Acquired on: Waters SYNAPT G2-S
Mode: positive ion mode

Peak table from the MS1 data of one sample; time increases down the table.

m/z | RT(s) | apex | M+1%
323.833 | 1357 | 2.6e2 | -
164.931 | 1357 | 2.5e2 | -
537.778 | 1357 | 2.2e2 | -
330.815 | 1357 | 2.1e2 | -
230.957 | 1357 | 1.9e2 | -
413.804 | 1357 | 1.9e2 | -
218.869 | 1360 | 4.4e2 | -
251.901 | 1360 | 4.2e2 | -
332.846 | 1360 | 2.6e2 | -
225.914 | 1360 | 2.4e2 | -
273.892 | 1360 | 2.4e2 | -
480.782 | 1360 | 2.1e2 | -
292.855 | 1360 | 2.1e2 | -
425.831 | 1360 | 2.0e2 | -
242.890 | 1360 | 2.0e2 | -
302.821 | 1360 | 1.9e2 | -
208.913 | 1360 | 1.7e2 | -
198.940 | 1360 | 1.7e2 | -
270.875 | 1360 | 1.6e2 | -
308.869 | 1365 | 6.9e2 | -
345.853 | 1365 | 5.0e2 | -
392.811 | 1365 | 4.5e2 | -
262.867 | 1365 | 3.8e2 | -
217.893 | 1365 | 2.3e2 | -
397.828 | 1365 | 2.1e2 | -
554.747 | 1365 | 1.9e2 | -
130.050 | 1365 | 1.8e2 | -
287.855 | 1365 | 1.7e2 | -
333.814 | 1365 | 1.4e2 | -
247.887 | 1369 | 4.4e2 | -
200.927 | 1369 | 2.8e2 | -
318.851 | 1369 | 2.6e2 | -
312.838 | 1369 | 2.5e2 | -
395.795 | 1369 | 2.3e2 | -
343.829 | 1369 | 1.4e2 | -
313.879 | 1373 | 6.6e2 | -
223.906 | 1373 | 3.1e2 | -
302.853 | 1373 | 2.4e2 | -
418.881 | 1373 | 1.8e2 | -
267.869 | 1373 | 1.8e2 | -
295.839 | 1377 | 4.5e2 | -
245.897 | 1377 | 4.3e2 | -
297.874 | 1377 | 3.0e2 | -
315.847 | 1377 | 2.7e2 | -
408.826 | 1377 | 2.7e2 | -
132.904 | 1377 | 2.4e2 | -
194.911 | 1377 | 2.3e2 | -
437.814 | 1377 | 1.9e2 | -
226.910 | 1377 | 1.9e2 | -
188.901 | 1377 | 1.7e2 | -
314.878 | 1382 | 4.5e2 | -
347.814 | 1382 | 4.2e2 | -
367.823 | 1382 | 3.5e2 | -
411.792 | 1382 | 3.4e2 | -
407.789 | 1382 | 3.2e2 | -
312.844 | 1382 | 2.9e2 | -
309.851 | 1382 | 2.8e2 | -
419.777 | 1382 | 2.7e2 | -
424.790 | 1382 | 2.6e2 | -
284.878 | 1382 | 2.5e2 | -
325.829 | 1382 | 1.7e2 | -
328.879 | 1385 | 6.0e2 | -
257.884 | 1385 | 5.7e2 | -
337.863 | 1385 | 3.6e2 | -
232.889 | 1385 | 2.8e2 | -
244.914 | 1385 | 2.8e2 | -
414.799 | 1385 | 1.9e2 | -
464.080 | 1385 | 1.5e2 | -
156.891 | 1388 | 5.7e2 | -
255.882 | 1388 | 3.8e2 | -
329.877 | 1388 | 2.4e2 | -
289.923 | 1388 | 2.3e2 | -
447.780 | 1388 | 2.2e2 | -
371.834 | 1388 | 1.9e2 | -
283.884 | 1388 | 1.7e2 | -
379.829 | 1393 | 4.5e2 | -
247.896 | 1393 | 3.6e2 | -
350.894 | 1393 | 3.6e2 | -
252.873 | 1393 | 3.2e2 | -
375.814 | 1393 | 3.1e2 | -
276.909 | 1393 | 2.6e2 | -
307.043 | 1393 | 1.8e2 | -
269.913 | 1396 | 5.1e2 | -
370.838 | 1396 | 4.4e2 | -
192.938 | 1396 | 4.1e2 | -
362.925 | 1396 | 4.0e2 | -
375.850 | 1396 | 3.6e2 | -
385.802 | 1396 | 2.9e2 | -
380.822 | 1396 | 2.6e2 | -
408.789 | 1396 | 2.2e2 | -
364.859 | 1396 | 2.0e2 | -
340.835 | 1396 | 2.0e2 | -
509.744 | 1396 | 1.9e2 | -
179.909 | 1396 | 1.9e2 | -
192.948 | 1401 | 1.1e3 | -
247.892 | 1401 | 5.2e2 | -
297.839 | 1401 | 4.7e2 | -
209.939 | 1401 | 3.4e2 | -
270.916 | 1401 | 3.2e2 | -
377.852 | 1401 | 2.7e2 | -
